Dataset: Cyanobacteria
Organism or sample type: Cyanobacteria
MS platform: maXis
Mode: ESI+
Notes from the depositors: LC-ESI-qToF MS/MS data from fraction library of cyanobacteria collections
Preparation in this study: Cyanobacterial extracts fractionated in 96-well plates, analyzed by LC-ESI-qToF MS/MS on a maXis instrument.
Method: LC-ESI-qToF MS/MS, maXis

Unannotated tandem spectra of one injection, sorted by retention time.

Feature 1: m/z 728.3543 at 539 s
<p m="710.3312" h="1000"/>, <p m="711.3372" h="654"/>, <p m="728.3442" h="540"/>,
<p m="634.3167" h="393"/>, <p m="651.3226" h="299"/>, <p m="635.3205" h="277"/>,
<p m="501.2293" h="237"/>, <p m="652.3281" h="160"/>, <p m="503.2352" h="138"/>,
<p m="712.3420" h="131"/>

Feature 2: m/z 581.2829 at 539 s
<p m="549.2497" h="1000"/>, <p m="550.2523" h="628"/>, <p m="551.2582" h="428"/>,
<p m="476.2195" h="381"/>, <p m="477.2413" h="377"/>, <p m="579.3471" h="364"/>,
<p m="478.2233" h="351"/>, <p m="563.2490" h="316"/>, <p m="521.2439" h="307"/>,
<p m="479.2338" h="290"/>

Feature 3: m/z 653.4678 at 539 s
<p m="595.2019" h="1000"/>, <p m="609.4258" h="943"/>, <p m="610.4301" h="900"/>,
<p m="404.1967" h="814"/>, <p m="299.0786" h="800"/>, <p m="520.2379" h="786"/>,
<p m="533.3020" h="786"/>, <p m="327.2408" h="743"/>, <p m="498.8673" h="714"/>,
<p m="385.2457" h="686"/>

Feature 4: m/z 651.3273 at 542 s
<p m="561.2828" h="1000"/>, <p m="589.2789" h="822"/>, <p m="590.2859" h="582"/>,
<p m="562.2873" h="430"/>, <p m="591.2906" h="342"/>, <p m="601.2756" h="294"/>,
<p m="592.2982" h="230"/>, <p m="461.2271" h="143"/>, <p m="307.2232" h="107"/>,
<p m="460.2217" h="106"/>

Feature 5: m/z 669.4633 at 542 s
<p m="669.4536" h="1000"/>, <p m="443.3210" h="79"/>, <p m="611.2545" h="73"/>,
<p m="322.0976" h="50"/>, <p m="158.0944" h="49"/>, <p m="666.2950" h="44"/>,
<p m="318.8838" h="42"/>, <p m="346.2112" h="42"/>, <p m="299.0643" h="41"/>,
<p m="408.1952" h="40"/>

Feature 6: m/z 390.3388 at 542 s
<p m="390.3332" h="1000"/>, <p m="339.6582" h="76"/>, <p m="387.3495" h="72"/>,
<p m="146.8987" h="69"/>, <p m="329.2667" h="69"/>, <p m="346.3038" h="65"/>,
<p m="374.7043" h="65"/>, <p m="255.2109" h="61"/>, <p m="133.0800" h="56"/>,
<p m="371.2193" h="56"/>

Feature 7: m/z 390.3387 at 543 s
<p m="310.3658" h="1000"/>, <p m="266.1165" h="963"/>, <p m="184.8828" h="889"/>,
<p m="358.2275" h="889"/>, <p m="350.6661" h="852"/>, <p m="188.1199" h="815"/>,
<p m="261.2527" h="796"/>, <p m="355.1902" h="796"/>, <p m="134.0854" h="778"/>,
<p m="310.2151" h="778"/>

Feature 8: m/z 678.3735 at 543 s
<p m="678.3654" h="1000"/>, <p m="600.3318" h="452"/>, <p m="601.3358" h="319"/>,
<p m="584.3395" h="317"/>, <p m="473.2313" h="249"/>, <p m="585.3414" h="216"/>,
<p m="487.2505" h="176"/>, <p m="675.3055" h="159"/>, <p m="515.2442" h="146"/>,
<p m="503.2687" h="145"/>

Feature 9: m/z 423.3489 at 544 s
<p m="423.3462" h="1000"/>, <p m="209.0180" h="96"/>, <p m="209.0842" h="91"/>,
<p m="189.1669" h="84"/>, <p m="372.1549" h="84"/>, <p m="135.1176" h="82"/>,
<p m="332.2170" h="80"/>, <p m="341.1163" h="80"/>, <p m="193.1873" h="79"/>,
<p m="284.9447" h="79"/>

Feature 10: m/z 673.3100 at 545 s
<p m="611.2616" h="1000"/>, <p m="669.4508" h="473"/>, <p m="670.4556" h="410"/>,
<p m="612.2660" h="209"/>, <p m="671.4582" h="161"/>, <p m="611.3252" h="117"/>,
<p m="613.2659" h="110"/>, <p m="584.3842" h="109"/>, <p m="515.2470" h="107"/>,
<p m="671.5193" h="99"/>

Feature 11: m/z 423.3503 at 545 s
<p m="230.0978" h="1000"/>, <p m="252.1206" h="735"/>, <p m="259.1306" h="735"/>,
<p m="215.1013" h="688"/>, <p m="189.1641" h="672"/>, <p m="404.2645" h="656"/>,
<p m="288.8992" h="641"/>, <p m="289.9081" h="641"/>, <p m="380.1295" h="641"/>,
<p m="185.1291" h="625"/>

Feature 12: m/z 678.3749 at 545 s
<p m="678.3652" h="1000"/>, <p m="584.3306" h="308"/>, <p m="660.3503" h="248"/>,
<p m="585.3439" h="238"/>, <p m="600.3292" h="225"/>, <p m="601.3359" h="225"/>,
<p m="674.2918" h="157"/>, <p m="618.3380" h="151"/>, <p m="309.2448" h="124"/>,
<p m="447.2857" h="122"/>

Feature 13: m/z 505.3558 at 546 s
<p m="249.1457" h="1000"/>, <p m="503.2079" h="513"/>, <p m="464.2519" h="478"/>,
<p m="340.8339" h="469"/>, <p m="423.3534" h="461"/>, <p m="276.1580" h="452"/>,
<p m="328.6828" h="443"/>, <p m="133.0299" h="408"/>, <p m="171.0656" h="408"/>,
<p m="250.1592" h="408"/>

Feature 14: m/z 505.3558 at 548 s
<p m="505.3503" h="1000"/>, <p m="249.1477" h="131"/>, <p m="256.3010" h="50"/>,
<p m="232.0969" h="47"/>, <p m="279.1916" h="46"/>, <p m="289.1848" h="45"/>,
<p m="157.0834" h="44"/>, <p m="179.0791" h="44"/>, <p m="320.8755" h="44"/>,
<p m="184.8864" h="42"/>

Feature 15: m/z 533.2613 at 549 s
<p m="533.2543" h="1000"/>, <p m="507.2758" h="225"/>, <p m="474.2393" h="203"/>,
<p m="447.2241" h="191"/>, <p m="435.2506" h="158"/>, <p m="461.2693" h="148"/>,
<p m="508.2730" h="136"/>, <p m="215.8996" h="134"/>, <p m="475.2257" h="128"/>,
<p m="462.2565" h="126"/>

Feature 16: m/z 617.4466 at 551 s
<p m="617.4402" h="1000"/>, <p m="615.4133" h="26"/>, <p m="361.2356" h="18"/>,
<p m="614.3437" h="17"/>, <p m="279.1948" h="16"/>, <p m="615.2830" h="14"/>,
<p m="615.3401" h="12"/>, <p m="592.2699" h="11"/>, <p m="593.2725" h="7"/>,
<p m="226.9504" h="7"/>

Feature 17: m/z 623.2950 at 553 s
<p m="545.2509" h="1000"/>, <p m="563.2651" h="650"/>, <p m="573.2484" h="619"/>,
<p m="536.2672" h="562"/>, <p m="504.2525" h="519"/>, <p m="606.2819" h="481"/>,
<p m="546.2611" h="469"/>, <p m="475.2180" h="450"/>, <p m="609.2574" h="444"/>,
<p m="607.2763" h="400"/>

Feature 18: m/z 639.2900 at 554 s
<p m="552.2690" h="1000"/>, <p m="535.2665" h="869"/>, <p m="507.2696" h="675"/>,
<p m="503.2426" h="598"/>, <p m="451.2066" h="543"/>, <p m="637.2987" h="487"/>,
<p m="561.2532" h="438"/>, <p m="537.2492" h="376"/>, <p m="579.2537" h="362"/>,
<p m="465.2332" h="335"/>

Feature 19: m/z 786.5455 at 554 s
<p m="610.4958" h="1000"/>, <p m="611.5021" h="224"/>, <p m="301.1083" h="170"/>,
<p m="439.1810" h="161"/>, <p m="344.2028" h="155"/>, <p m="94.0959" h="152"/>,
<p m="592.4959" h="149"/>, <p m="494.2843" h="140"/>, <p m="509.1783" h="140"/>,
<p m="226.9552" h="137"/>

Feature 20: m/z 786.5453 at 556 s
<p m="786.5336" h="1000"/>, <p m="610.4998" h="316"/>, <p m="612.5067" h="211"/>,
<p m="611.4977" h="186"/>, <p m="651.3691" h="153"/>, <p m="485.2994" h="108"/>,
<p m="575.3303" h="108"/>, <p m="305.0830" h="103"/>, <p m="617.4642" h="97"/>,
<p m="398.2866" h="96"/>

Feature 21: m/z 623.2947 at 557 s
<p m="545.2483" h="1000"/>, <p m="550.2547" h="945"/>, <p m="546.2584" h="611"/>,
<p m="551.2561" h="530"/>, <p m="573.2458" h="432"/>, <p m="605.2712" h="409"/>,
<p m="323.2758" h="314"/>, <p m="246.0925" h="301"/>, <p m="477.2313" h="290"/>,
<p m="563.2524" h="284"/>

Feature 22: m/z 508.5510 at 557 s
<p m="508.5454" h="1000"/>, <p m="438.1356" h="178"/>, <p m="307.9021" h="143"/>,
<p m="256.2594" h="121"/>, <p m="232.2098" h="108"/>, <p m="218.0771" h="105"/>,
<p m="506.2689" h="105"/>, <p m="166.0909" h="99"/>, <p m="439.1303" h="99"/>,
<p m="487.3275" h="99"/>

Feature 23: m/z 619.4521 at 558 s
<p m="617.4378" h="1000"/>, <p m="545.2512" h="609"/>, <p m="617.7639" h="606"/>,
<p m="617.2676" h="510"/>, <p m="568.2685" h="236"/>, <p m="565.2390" h="214"/>,
<p m="361.2341" h="197"/>, <p m="573.2491" h="197"/>, <p m="550.2540" h="165"/>,
<p m="595.2532" h="165"/>

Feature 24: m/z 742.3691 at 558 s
<p m="724.3469" h="1000"/>, <p m="725.3476" h="808"/>, <p m="634.3172" h="676"/>,
<p m="635.3134" h="451"/>, <p m="651.3201" h="315"/>, <p m="501.2233" h="230"/>,
<p m="652.3135" h="196"/>, <p m="624.3371" h="188"/>, <p m="650.3174" h="184"/>,
<p m="726.3662" h="163"/>

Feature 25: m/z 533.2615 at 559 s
<p m="435.2568" h="1000"/>, <p m="507.2700" h="958"/>, <p m="463.2435" h="678"/>,
<p m="530.5161" h="644"/>, <p m="461.2576" h="610"/>, <p m="505.2547" h="593"/>,
<p m="506.2629" h="568"/>, <p m="251.1700" h="559"/>, <p m="474.2417" h="534"/>,
<p m="249.0422" h="500"/>

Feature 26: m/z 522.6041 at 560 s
<p m="479.2656" h="1000"/>, <p m="242.2920" h="562"/>, <p m="283.1835" h="508"/>,
<p m="358.7511" h="476"/>, <p m="126.0578" h="453"/>, <p m="506.5510" h="453"/>,
<p m="349.1581" h="437"/>, <p m="520.2691" h="437"/>, <p m="165.1330" h="406"/>,
<p m="496.2918" h="398"/>

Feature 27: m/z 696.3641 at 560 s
<p m="636.3326" h="1000"/>, <p m="637.3367" h="501"/>, <p m="664.3284" h="312"/>,
<p m="665.3306" h="141"/>, <p m="473.2307" h="86"/>, <p m="129.9873" h="73"/>,
<p m="638.3323" h="64"/>, <p m="694.4545" h="54"/>, <p m="503.2372" h="53"/>,
<p m="594.3324" h="51"/>

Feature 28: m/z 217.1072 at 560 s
<p m="217.1041" h="1000"/>, <p m="141.0600" h="111"/>, <p m="215.1275" h="65"/>

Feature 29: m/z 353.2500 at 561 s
<p m="313.2933" h="1000"/>, <p m="167.1777" h="653"/>, <p m="351.3259" h="653"/>,
<p m="239.1115" h="584"/>, <p m="350.1839" h="556"/>, <p m="224.8387" h="528"/>,
<p m="220.1718" h="500"/>, <p m="304.2253" h="486"/>, <p m="331.3022" h="458"/>,
<p m="351.1831" h="417"/>

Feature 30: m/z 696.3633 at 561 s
<p m="696.3533" h="1000"/>, <p m="664.3268" h="694"/>, <p m="636.3298" h="599"/>,
<p m="665.3314" h="339"/>, <p m="637.3350" h="278"/>, <p m="638.3408" h="202"/>,
<p m="693.3790" h="111"/>, <p m="694.3903" h="100"/>, <p m="666.3306" h="98"/>,
<p m="692.3723" h="97"/>

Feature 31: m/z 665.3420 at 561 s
<p m="589.2809" h="1000"/>, <p m="561.2845" h="709"/>, <p m="590.2819" h="340"/>,
<p m="562.2867" h="299"/>, <p m="601.2800" h="206"/>, <p m="592.2971" h="188"/>,
<p m="574.2885" h="153"/>, <p m="591.2936" h="143"/>, <p m="663.4468" h="133"/>,
<p m="564.2780" h="131"/>

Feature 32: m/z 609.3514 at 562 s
<p m="581.3126" h="1000"/>, <p m="507.2733" h="826"/>, <p m="421.2339" h="616"/>,
<p m="522.3000" h="512"/>, <p m="493.2636" h="436"/>, <p m="553.2778" h="436"/>,
<p m="606.4208" h="436"/>, <p m="607.3008" h="436"/>, <p m="535.2996" h="424"/>,
<p m="435.2433" h="401"/>

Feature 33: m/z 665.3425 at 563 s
<p m="589.2756" h="1000"/>, <p m="561.2795" h="422"/>, <p m="590.2826" h="419"/>,
<p m="591.2908" h="415"/>, <p m="562.2858" h="321"/>, <p m="592.2944" h="99"/>,
<p m="601.2841" h="93"/>, <p m="576.2922" h="77"/>, <p m="563.2878" h="77"/>,
<p m="593.3018" h="75"/>

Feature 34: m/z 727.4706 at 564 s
<p m="725.4628" h="1000"/>, <p m="708.3575" h="811"/>, <p m="714.7810" h="730"/>,
<p m="212.2149" h="716"/>, <p m="574.7667" h="703"/>, <p m="578.1977" h="703"/>,
<p m="217.1050" h="689"/>, <p m="250.9994" h="649"/>, <p m="614.2285" h="622"/>,
<p m="657.4017" h="608"/>

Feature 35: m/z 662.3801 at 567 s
<p m="602.3481" h="1000"/>, <p m="630.3392" h="939"/>, <p m="631.3514" h="477"/>,
<p m="603.3491" h="425"/>, <p m="653.9434" h="109"/>, <p m="603.4295" h="102"/>,
<p m="632.3516" h="101"/>, <p m="596.3777" h="99"/>, <p m="214.0170" h="92"/>,
<p m="516.2443" h="89"/>

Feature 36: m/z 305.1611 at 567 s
<p m="305.1566" h="1000"/>, <p m="303.1016" h="135"/>, <p m="245.2225" h="53"/>,
<p m="268.1727" h="52"/>, <p m="143.0814" h="48"/>, <p m="187.9727" h="47"/>,
<p m="264.2047" h="47"/>, <p m="133.0987" h="46"/>, <p m="158.9642" h="42"/>

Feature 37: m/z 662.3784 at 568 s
<p m="662.3687" h="1000"/>, <p m="602.3475" h="670"/>, <p m="630.3387" h="479"/>,
<p m="603.3479" h="386"/>, <p m="631.3462" h="170"/>, <p m="659.4336" h="141"/>,
<p m="660.2999" h="138"/>, <p m="473.2280" h="115"/>, <p m="588.3392" h="114"/>,
<p m="232.1250" h="110"/>

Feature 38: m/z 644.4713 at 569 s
<p m="419.3277" h="1000"/>, <p m="642.4260" h="698"/>, <p m="642.9232" h="667"/>,
<p m="431.3636" h="559"/>, <p m="641.4313" h="333"/>, <p m="593.1835" h="298"/>,
<p m="360.3175" h="292"/>, <p m="248.1249" h="260"/>, <p m="420.3249" h="257"/>,
<p m="432.3648" h="257"/>

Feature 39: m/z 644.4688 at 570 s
<p m="644.4611" h="1000"/>, <p m="419.3249" h="390"/>, <p m="642.4233" h="131"/>,
<p m="420.3297" h="116"/>, <p m="642.9158" h="106"/>, <p m="431.3599" h="97"/>,
<p m="626.4466" h="96"/>, <p m="248.1231" h="79"/>, <p m="401.3070" h="67"/>,
<p m="346.2682" h="59"/>

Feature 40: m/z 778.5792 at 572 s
<p m="602.5314" h="1000"/>, <p m="778.5692" h="448"/>, <p m="282.2787" h="384"/>,
<p m="264.2675" h="308"/>, <p m="603.5364" h="275"/>, <p m="584.5245" h="227"/>,
<p m="585.5309" h="213"/>, <p m="300.2885" h="212"/>, <p m="566.5162" h="179"/>,
<p m="283.2801" h="140"/>

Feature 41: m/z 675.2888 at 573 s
<p m="675.2808" h="1000"/>, <p m="549.2850" h="963"/>, <p m="550.2880" h="441"/>,
<p m="503.2437" h="209"/>, <p m="571.2650" h="209"/>, <p m="616.2623" h="209"/>,
<p m="599.2635" h="145"/>, <p m="461.2367" h="142"/>, <p m="617.2736" h="131"/>,
<p m="521.2859" h="121"/>

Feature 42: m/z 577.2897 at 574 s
<p m="549.2748" h="1000"/>, <p m="531.2392" h="667"/>, <p m="575.3784" h="488"/>,
<p m="550.2789" h="462"/>, <p m="450.2332" h="404"/>, <p m="551.2934" h="350"/>,
<p m="421.2470" h="321"/>, <p m="277.2139" h="300"/>, <p m="521.2648" h="300"/>,
<p m="447.2218" h="296"/>

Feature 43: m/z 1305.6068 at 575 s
<p m="653.2953" h="1000"/>, <p m="654.3012" h="610"/>, <p m="655.2995" h="152"/>,
<p m="636.2988" h="69"/>, <p m="654.3757" h="54"/>, <p m="550.2896" h="46"/>,
<p m="566.2884" h="45"/>, <p m="656.3130" h="40"/>, <p m="492.7341" h="37"/>,
<p m="609.3014" h="32"/>

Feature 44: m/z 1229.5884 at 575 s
<p m="653.2920" h="1000"/>, <p m="654.2977" h="312"/>, <p m="561.2594" h="129"/>,
<p m="635.2900" h="108"/>, <p m="655.3002" h="108"/>, <p m="697.2490" h="108"/>,
<p m="633.6132" h="97"/>, <p m="562.2500" h="86"/>, <p m="605.2662" h="86"/>,
<p m="1160.8925" h="86"/>

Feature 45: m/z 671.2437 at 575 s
<p m="549.2830" h="1000"/>, <p m="571.2632" h="354"/>, <p m="599.2614" h="234"/>,
<p m="667.4100" h="230"/>, <p m="492.2523" h="221"/>, <p m="543.2695" h="180"/>,
<p m="616.3286" h="169"/>, <p m="521.2349" h="164"/>, <p m="669.3705" h="153"/>,
<p m="481.2327" h="151"/>

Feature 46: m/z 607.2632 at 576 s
<p m="607.2544" h="1000"/>, <p m="605.2720" h="216"/>, <p m="504.2434" h="177"/>,
<p m="548.2354" h="150"/>, <p m="503.2429" h="100"/>, <p m="475.2051" h="99"/>,
<p m="547.2298" h="87"/>, <p m="534.2232" h="84"/>, <p m="492.2148" h="82"/>,
<p m="460.2224" h="79"/>

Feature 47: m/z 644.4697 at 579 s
<p m="644.4609" h="1000"/>, <p m="419.3209" h="312"/>, <p m="431.3586" h="255"/>,
<p m="432.3636" h="110"/>, <p m="420.3278" h="109"/>, <p m="475.3503" h="96"/>,
<p m="476.3517" h="76"/>, <p m="421.3308" h="39"/>, <p m="626.4573" h="34"/>,
<p m="388.2188" h="31"/>

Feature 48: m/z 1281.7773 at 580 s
<p m="644.4615" h="1000"/>, <p m="659.2823" h="778"/>, <p m="645.4634" h="510"/>,
<p m="660.2862" h="349"/>, <p m="646.4690" h="127"/>, <p m="661.2935" h="83"/>,
<p m="1281.7617" h="69"/>, <p m="638.3026" h="46"/>, <p m="637.3009" h="45"/>,
<p m="639.3063" h="34"/>

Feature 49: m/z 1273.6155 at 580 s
<p m="637.3024" h="1000"/>, <p m="638.3051" h="452"/>, <p m="619.2914" h="181"/>,
<p m="639.3071" h="95"/>, <p m="620.2935" h="78"/>, <p m="659.2816" h="45"/>,
<p m="644.4616" h="35"/>, <p m="640.3082" h="31"/>, <p m="559.2714" h="26"/>

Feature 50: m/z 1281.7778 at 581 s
<p m="644.4596" h="1000"/>, <p m="659.2831" h="727"/>, <p m="645.4608" h="455"/>,
<p m="660.2863" h="405"/>, <p m="639.3141" h="156"/>, <p m="646.4706" h="147"/>,
<p m="661.2913" h="103"/>, <p m="637.3048" h="85"/>, <p m="638.3055" h="69"/>,
<p m="600.2728" h="57"/>

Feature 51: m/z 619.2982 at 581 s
<p m="324.2891" h="1000"/>, <p m="617.7593" h="273"/>, <p m="617.2811" h="229"/>,
<p m="325.2942" h="209"/>, <p m="487.2451" h="200"/>, <p m="601.3217" h="191"/>,
<p m="566.2430" h="189"/>, <p m="617.4343" h="184"/>, <p m="595.2576" h="153"/>,
<p m="559.2612" h="144"/>

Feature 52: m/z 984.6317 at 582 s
<p m="659.2795" h="1000"/>, <p m="660.2805" h="371"/>, <p m="661.2824" h="281"/>,
<p m="226.9541" h="143"/>, <p m="400.2126" h="99"/>, <p m="479.2939" h="92"/>,
<p m="148.1145" h="91"/>, <p m="446.1831" h="87"/>, <p m="681.2209" h="85"/>,
<p m="892.2870" h="84"/>

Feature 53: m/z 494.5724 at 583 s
<p m="226.9512" h="1000"/>, <p m="492.5495" h="726"/>, <p m="367.2708" h="343"/>,
<p m="276.7955" h="326"/>, <p m="270.9263" h="303"/>, <p m="492.2961" h="303"/>,
<p m="252.0851" h="292"/>, <p m="359.8707" h="280"/>, <p m="463.2684" h="280"/>,
<p m="389.2157" h="274"/>

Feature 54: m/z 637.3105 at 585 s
<p m="637.3015" h="1000"/>, <p m="559.2683" h="254"/>, <p m="362.9233" h="169"/>,
<p m="619.2905" h="165"/>, <p m="226.9476" h="147"/>, <p m="635.1473" h="142"/>,
<p m="560.2708" h="139"/>, <p m="634.1437" h="129"/>, <p m="430.9109" h="118"/>,
<p m="634.4672" h="117"/>

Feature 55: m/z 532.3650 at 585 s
<p m="532.3573" h="1000"/>, <p m="530.5194" h="396"/>, <p m="530.3421" h="157"/>,
<p m="521.8731" h="132"/>, <p m="226.9480" h="109"/>, <p m="459.3285" h="100"/>,
<p m="429.8477" h="93"/>, <p m="527.2931" h="90"/>, <p m="327.9034" h="85"/>,
<p m="507.2324" h="85"/>

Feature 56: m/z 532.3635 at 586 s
<p m="532.3556" h="1000"/>, <p m="530.5256" h="506"/>, <p m="530.3842" h="233"/>,
<p m="530.3340" h="216"/>, <p m="465.2132" h="175"/>, <p m="529.8733" h="175"/>,
<p m="395.2282" h="152"/>, <p m="311.0713" h="94"/>, <p m="486.8583" h="90"/>,
<p m="382.8316" h="85"/>

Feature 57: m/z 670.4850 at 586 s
<p m="670.4764" h="1000"/>, <p m="445.3442" h="501"/>, <p m="457.3787" h="367"/>,
<p m="501.3653" h="146"/>, <p m="667.4067" h="132"/>, <p m="446.3371" h="129"/>,
<p m="284.2735" h="119"/>, <p m="372.2874" h="94"/>, <p m="319.1476" h="93"/>,
<p m="286.2265" h="89"/>

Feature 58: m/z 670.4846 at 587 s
<p m="670.4746" h="1000"/>, <p m="445.3400" h="143"/>, <p m="457.3776" h="89"/>,
<p m="667.4081" h="81"/>, <p m="446.3396" h="55"/>, <p m="600.4323" h="47"/>,
<p m="668.4113" h="42"/>, <p m="668.3119" h="37"/>, <p m="668.4627" h="36"/>,
<p m="501.3654" h="35"/>

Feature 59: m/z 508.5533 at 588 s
<p m="508.5477" h="1000"/>, <p m="254.0264" h="93"/>, <p m="308.1605" h="93"/>,
<p m="506.3296" h="88"/>, <p m="155.0735" h="85"/>, <p m="256.2623" h="85"/>,
<p m="505.3621" h="85"/>, <p m="188.1006" h="80"/>, <p m="495.2547" h="80"/>,
<p m="355.1674" h="78"/>

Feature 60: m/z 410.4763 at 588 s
<p m="152.1087" h="1000"/>, <p m="180.2305" h="905"/>, <p m="271.1595" h="825"/>,
<p m="352.2702" h="809"/>, <p m="353.2945" h="809"/>, <p m="242.2789" h="746"/>,
<p m="187.1084" h="714"/>, <p m="97.0751" h="650"/>, <p m="185.8826" h="635"/>,
<p m="323.2203" h="635"/>

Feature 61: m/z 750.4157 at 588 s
<p m="709.3779" h="1000"/>, <p m="711.3858" h="491"/>, <p m="710.3856" h="356"/>,
<p m="746.8517" h="224"/>, <p m="329.2451" h="141"/>, <p m="712.3862" h="141"/>,
<p m="748.5253" h="126"/>, <p m="613.8913" h="122"/>, <p m="537.3628" h="120"/>,
<p m="715.1918" h="114"/>

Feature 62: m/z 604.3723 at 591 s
<p m="604.3634" h="1000"/>, <p m="576.3703" h="126"/>, <p m="434.2468" h="91"/>,
<p m="577.3673" h="90"/>, <p m="447.2145" h="89"/>, <p m="461.2329" h="89"/>,
<p m="517.2566" h="65"/>, <p m="578.3771" h="57"/>, <p m="475.2466" h="56"/>,
<p m="585.4623" h="49"/>

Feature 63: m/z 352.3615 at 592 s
<p m="350.1758" h="1000"/>, <p m="156.1339" h="379"/>, <p m="321.7412" h="286"/>,
<p m="349.2925" h="286"/>, <p m="240.2273" h="273"/>, <p m="191.1431" h="267"/>,
<p m="329.8961" h="267"/>, <p m="143.1029" h="248"/>, <p m="350.2853" h="248"/>,
<p m="128.1109" h="242"/>

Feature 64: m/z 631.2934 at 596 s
<p m="587.7739" h="1000"/>, <p m="362.9298" h="557"/>, <p m="567.2537" h="502"/>,
<p m="575.2755" h="491"/>, <p m="628.2952" h="448"/>, <p m="565.2626" h="432"/>,
<p m="588.2750" h="388"/>, <p m="571.2845" h="382"/>, <p m="629.4118" h="382"/>,
<p m="226.9501" h="377"/>

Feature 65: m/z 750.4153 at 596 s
<p m="709.3760" h="1000"/>, <p m="711.3810" h="687"/>, <p m="710.3853" h="418"/>,
<p m="712.3795" h="349"/>, <p m="572.5244" h="230"/>, <p m="573.5240" h="149"/>,
<p m="693.3511" h="121"/>, <p m="709.4758" h="103"/>, <p m="264.2691" h="86"/>,
<p m="730.5328" h="70"/>

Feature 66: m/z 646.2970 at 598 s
<p m="559.2685" h="1000"/>, <p m="633.3019" h="504"/>, <p m="549.2953" h="390"/>,
<p m="587.2584" h="359"/>, <p m="577.2719" h="282"/>, <p m="565.2661" h="279"/>,
<p m="605.2686" h="236"/>, <p m="643.3591" h="225"/>, <p m="570.2393" h="205"/>,
<p m="491.2108" h="191"/>

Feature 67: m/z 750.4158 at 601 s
<p m="709.3792" h="1000"/>, <p m="711.3809" h="795"/>, <p m="710.3833" h="533"/>,
<p m="572.5221" h="301"/>, <p m="712.3802" h="283"/>, <p m="573.5316" h="157"/>,
<p m="282.2789" h="122"/>, <p m="554.5179" h="119"/>, <p m="264.2669" h="102"/>,
<p m="693.3527" h="97"/>

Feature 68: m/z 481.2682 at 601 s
<p m="481.2620" h="1000"/>, <p m="446.3181" h="99"/>, <p m="232.1219" h="97"/>,
<p m="479.3598" h="91"/>, <p m="275.0869" h="82"/>, <p m="478.3904" h="79"/>,
<p m="396.9309" h="77"/>, <p m="442.3326" h="76"/>, <p m="256.2997" h="74"/>,
<p m="282.2767" h="72"/>

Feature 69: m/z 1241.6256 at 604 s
<p m="621.3049" h="1000"/>, <p m="622.3085" h="519"/>, <p m="623.3079" h="165"/>,
<p m="620.2944" h="133"/>, <p m="621.4616" h="39"/>, <p m="624.3185" h="31"/>,
<p m="643.2952" h="31"/>, <p m="516.2629" h="29"/>, <p m="561.2415" h="28"/>,
<p m="325.0545" h="25"/>

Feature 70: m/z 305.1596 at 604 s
<p m="305.1566" h="1000"/>, <p m="263.1987" h="117"/>, <p m="303.0992" h="96"/>,
<p m="130.0007" h="72"/>, <p m="165.1251" h="72"/>, <p m="207.0454" h="72"/>,
<p m="247.1360" h="72"/>, <p m="133.1121" h="67"/>, <p m="301.1257" h="65"/>,
<p m="272.8726" h="63"/>

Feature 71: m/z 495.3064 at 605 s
<p m="226.9479" h="1000"/>, <p m="362.9246" h="643"/>, <p m="360.3282" h="556"/>,
<p m="189.0325" h="476"/>, <p m="472.8019" h="413"/>, <p m="455.2080" h="405"/>,
<p m="480.4361" h="405"/>, <p m="469.6653" h="397"/>, <p m="165.1610" h="389"/>,
<p m="475.3196" h="373"/>

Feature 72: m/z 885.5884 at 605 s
<p m="495.2977" h="1000"/>, <p m="496.3005" h="408"/>, <p m="413.2648" h="373"/>,
<p m="494.5606" h="128"/>, <p m="410.4686" h="104"/>, <p m="497.3046" h="76"/>,
<p m="414.2734" h="74"/>, <p m="497.3487" h="35"/>, <p m="303.1332" h="34"/>,
<p m="226.9474" h="33"/>

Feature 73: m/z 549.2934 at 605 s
<p m="521.2871" h="1000"/>, <p m="461.2302" h="626"/>, <p m="435.2509" h="500"/>,
<p m="413.2633" h="494"/>, <p m="447.2186" h="485"/>, <p m="436.2556" h="420"/>,
<p m="448.2162" h="418"/>, <p m="520.2427" h="397"/>, <p m="522.2872" h="350"/>,
<p m="547.2678" h="323"/>

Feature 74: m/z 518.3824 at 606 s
<p m="473.3131" h="1000"/>, <p m="305.1277" h="903"/>, <p m="361.1911" h="899"/>,
<p m="474.3192" h="694"/>, <p m="417.2509" h="690"/>, <p m="451.3730" h="582"/>,
<p m="306.1328" h="376"/>, <p m="249.0630" h="345"/>, <p m="362.1931" h="295"/>,
<p m="516.4105" h="225"/>

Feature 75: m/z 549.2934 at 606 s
<p m="521.2877" h="1000"/>, <p m="461.2292" h="879"/>, <p m="522.2946" h="630"/>,
<p m="435.2522" h="593"/>, <p m="447.2135" h="449"/>, <p m="413.2616" h="391"/>,
<p m="547.2711" h="391"/>, <p m="462.2347" h="378"/>, <p m="433.1996" h="365"/>,
<p m="520.2399" h="344"/>

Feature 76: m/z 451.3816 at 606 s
<p m="413.2626" h="1000"/>, <p m="301.1290" h="228"/>, <p m="186.1265" h="201"/>,
<p m="432.2017" h="201"/>, <p m="414.2722" h="197"/>, <p m="340.2448" h="189"/>,
<p m="281.8314" h="166"/>, <p m="419.7555" h="166"/>, <p m="419.2582" h="162"/>,
<p m="449.1910" h="162"/>

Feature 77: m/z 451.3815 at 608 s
<p m="413.2633" h="1000"/>, <p m="449.3674" h="314"/>, <p m="418.1921" h="275"/>,
<p m="439.7201" h="275"/>, <p m="158.9540" h="261"/>, <p m="166.0935" h="251"/>,
<p m="308.3179" h="246"/>, <p m="175.0132" h="237"/>, <p m="242.9212" h="237"/>,
<p m="405.2213" h="232"/>

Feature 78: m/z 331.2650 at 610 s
<p m="331.2604" h="1000"/>, <p m="329.2452" h="143"/>, <p m="329.1873" h="135"/>,
<p m="329.1569" h="129"/>, <p m="234.0185" h="95"/>, <p m="265.9586" h="93"/>,
<p m="152.0110" h="80"/>, <p m="306.9120" h="80"/>, <p m="198.8526" h="76"/>,
<p m="240.2739" h="74"/>

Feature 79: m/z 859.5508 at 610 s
<p m="226.9465" h="1000"/>, <p m="522.6024" h="923"/>, <p m="576.8563" h="884"/>,
<p m="130.9857" h="782"/>, <p m="403.8934" h="667"/>, <p m="496.2755" h="667"/>,
<p m="855.8901" h="667"/>, <p m="266.1724" h="641"/>, <p m="460.3879" h="628"/>,
<p m="535.2719" h="628"/>

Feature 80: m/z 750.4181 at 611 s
<p m="709.3790" h="1000"/>, <p m="710.3826" h="442"/>, <p m="711.3812" h="391"/>,
<p m="712.3828" h="194"/>, <p m="713.3871" h="66"/>, <p m="695.3557" h="38"/>,
<p m="694.3676" h="38"/>, <p m="693.3441" h="36"/>, <p m="750.4086" h="29"/>,
<p m="746.8358" h="26"/>

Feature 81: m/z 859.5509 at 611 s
<p m="158.9677" h="1000"/>, <p m="265.9639" h="750"/>, <p m="456.3139" h="740"/>,
<p m="491.3170" h="604"/>, <p m="320.8600" h="594"/>, <p m="362.9271" h="594"/>,
<p m="855.0585" h="563"/>, <p m="841.9910" h="552"/>, <p m="158.1223" h="542"/>,
<p m="386.8687" h="542"/>

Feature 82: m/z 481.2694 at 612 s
<p m="441.2910" h="1000"/>, <p m="438.3296" h="895"/>, <p m="306.1483" h="850"/>,
<p m="252.8702" h="746"/>, <p m="479.2738" h="746"/>, <p m="128.9525" h="686"/>,
<p m="129.9865" h="686"/>, <p m="447.2775" h="671"/>, <p m="365.2950" h="656"/>,
<p m="395.9325" h="656"/>

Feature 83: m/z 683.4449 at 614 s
<p m="158.9616" h="1000"/>, <p m="226.9559" h="976"/>, <p m="681.3427" h="833"/>,
<p m="403.1168" h="726"/>, <p m="515.2786" h="714"/>, <p m="681.4143" h="690"/>,
<p m="311.3027" h="643"/>, <p m="527.8187" h="643"/>, <p m="117.0883" h="631"/>,
<p m="145.9091" h="619"/>

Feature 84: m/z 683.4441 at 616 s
<p m="105.0712" h="1000"/>, <p m="208.1355" h="984"/>, <p m="329.2453" h="952"/>,
<p m="326.6682" h="920"/>, <p m="253.1929" h="871"/>, <p m="424.9060" h="855"/>,
<p m="511.2159" h="855"/>, <p m="621.2787" h="855"/>, <p m="226.9441" h="839"/>,
<p m="239.9741" h="839"/>

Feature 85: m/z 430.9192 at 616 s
<p m="226.9501" h="1000"/>, <p m="158.9616" h="260"/>, <p m="429.3145" h="139"/>,
<p m="415.2494" h="88"/>, <p m="428.2823" h="79"/>, <p m="362.9149" h="76"/>,
<p m="257.1093" h="70"/>, <p m="311.2926" h="70"/>, <p m="358.1929" h="65"/>,
<p m="275.1723" h="60"/>

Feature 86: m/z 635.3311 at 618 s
<p m="635.3218" h="1000"/>, <p m="561.2834" h="273"/>, <p m="226.9506" h="250"/>,
<p m="362.9254" h="195"/>, <p m="430.9120" h="163"/>, <p m="563.2921" h="85"/>,
<p m="461.2309" h="80"/>, <p m="562.2882" h="77"/>, <p m="607.2969" h="76"/>,
<p m="564.3027" h="74"/>

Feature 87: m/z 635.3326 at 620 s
<p m="561.2857" h="1000"/>, <p m="562.2885" h="445"/>, <p m="563.2997" h="393"/>,
<p m="461.2297" h="223"/>, <p m="533.2500" h="164"/>, <p m="362.9268" h="137"/>,
<p m="460.2220" h="126"/>, <p m="430.9138" h="124"/>, <p m="564.3055" h="124"/>,
<p m="462.2386" h="116"/>

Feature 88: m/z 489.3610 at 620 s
<p m="489.3552" h="1000"/>, <p m="487.3068" h="127"/>, <p m="420.9201" h="123"/>,
<p m="137.1007" h="116"/>, <p m="343.1304" h="116"/>, <p m="294.9285" h="106"/>,
<p m="487.5437" h="106"/>, <p m="216.9181" h="104"/>, <p m="415.2919" h="100"/>,
<p m="413.2745" h="98"/>

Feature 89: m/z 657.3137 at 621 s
<p m="657.3038" h="1000"/>, <p m="655.3687" h="118"/>, <p m="226.9486" h="51"/>,
<p m="655.4797" h="51"/>, <p m="522.8333" h="46"/>, <p m="654.8088" h="45"/>,
<p m="184.8883" h="43"/>, <p m="307.2044" h="42"/>, <p m="653.9280" h="42"/>,
<p m="271.0762" h="40"/>

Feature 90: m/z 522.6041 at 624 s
<p m="270.3148" h="1000"/>, <p m="388.8497" h="549"/>, <p m="271.3234" h="520"/>,
<p m="520.5884" h="480"/>, <p m="503.3023" h="445"/>, <p m="320.8645" h="376"/>,
<p m="520.3426" h="341"/>, <p m="316.9186" h="329"/>, <p m="468.0073" h="329"/>,
<p m="133.0873" h="324"/>

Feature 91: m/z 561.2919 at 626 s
<p m="533.2632" h="1000"/>, <p m="534.2634" h="350"/>, <p m="559.3765" h="304"/>,
<p m="559.2714" h="294"/>, <p m="226.9501" h="227"/>, <p m="446.2471" h="227"/>,
<p m="536.2905" h="220"/>, <p m="389.3742" h="203"/>, <p m="494.2551" h="189"/>,
<p m="558.4312" h="189"/>

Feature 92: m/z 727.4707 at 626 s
<p m="727.4622" h="1000"/>, <p m="226.9474" h="192"/>, <p m="685.4356" h="154"/>,
<p m="243.1574" h="121"/>, <p m="686.4404" h="119"/>, <p m="200.1314" h="102"/>,
<p m="657.3804" h="102"/>, <p m="171.0993" h="100"/>, <p m="530.3600" h="99"/>,
<p m="604.3901" h="99"/>

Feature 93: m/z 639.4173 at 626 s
<p m="637.4557" h="1000"/>, <p m="636.4615" h="663"/>, <p m="123.9817" h="600"/>,
<p m="430.9193" h="600"/>, <p m="637.4047" h="579"/>, <p m="261.1403" h="537"/>,
<p m="472.9025" h="526"/>, <p m="158.9668" h="505"/>, <p m="387.2524" h="495"/>,
<p m="511.8197" h="495"/>

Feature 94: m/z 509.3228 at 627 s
<p m="507.3174" h="1000"/>, <p m="507.8056" h="286"/>, <p m="441.2947" h="237"/>,
<p m="445.7878" h="170"/>, <p m="506.5728" h="168"/>, <p m="480.5625" h="153"/>,
<p m="435.2321" h="150"/>, <p m="475.7969" h="145"/>, <p m="442.3403" h="142"/>,
<p m="507.2323" h="142"/>

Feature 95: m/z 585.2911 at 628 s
<p m="585.2828" h="1000"/>, <p m="276.2035" h="63"/>, <p m="583.3480" h="62"/>,
<p m="507.2542" h="49"/>, <p m="326.7039" h="49"/>, <p m="362.9257" h="45"/>,
<p m="186.0813" h="44"/>, <p m="233.9781" h="44"/>, <p m="279.1951" h="44"/>,
<p m="312.2582" h="44"/>

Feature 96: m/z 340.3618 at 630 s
<p m="338.3415" h="1000"/>, <p m="228.2357" h="415"/>, <p m="251.2080" h="390"/>,
<p m="275.2289" h="381"/>, <p m="296.1701" h="364"/>, <p m="320.9452" h="356"/>,
<p m="175.0949" h="339"/>, <p m="305.2780" h="297"/>

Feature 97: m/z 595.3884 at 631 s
<p m="595.3802" h="1000"/>, <p m="593.2769" h="464"/>, <p m="525.2847" h="140"/>,
<p m="503.2424" h="133"/>, <p m="388.8574" h="122"/>, <p m="504.2551" h="120"/>,
<p m="525.3295" h="120"/>, <p m="254.8742" h="118"/>, <p m="579.5013" h="118"/>,
<p m="337.1724" h="113"/>

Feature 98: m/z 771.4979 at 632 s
<p m="771.4913" h="1000"/>, <p m="226.9493" h="587"/>, <p m="362.9319" h="360"/>,
<p m="158.9635" h="347"/>, <p m="430.9120" h="288"/>, <p m="498.9010" h="235"/>,
<p m="228.9521" h="163"/>, <p m="265.9577" h="146"/>, <p m="566.8823" h="104"/>,
<p m="519.3486" h="102"/>

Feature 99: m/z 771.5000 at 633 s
<p m="226.9478" h="1000"/>, <p m="158.9633" h="443"/>, <p m="498.8941" h="311"/>,
<p m="430.9121" h="279"/>, <p m="566.8787" h="231"/>, <p m="362.9196" h="205"/>,
<p m="767.5103" h="181"/>, <p m="307.2241" h="159"/>, <p m="411.8132" h="132"/>,
<p m="704.3784" h="132"/>

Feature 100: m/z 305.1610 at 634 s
<p m="303.1032" h="1000"/>, <p m="238.9058" h="442"/>, <p m="303.1413" h="337"/>,
<p m="158.9612" h="231"/>, <p m="263.7963" h="231"/>, <p m="207.1054" h="212"/>,
<p m="90.9764" h="207"/>, <p m="151.9686" h="188"/>, <p m="201.8886" h="168"/>
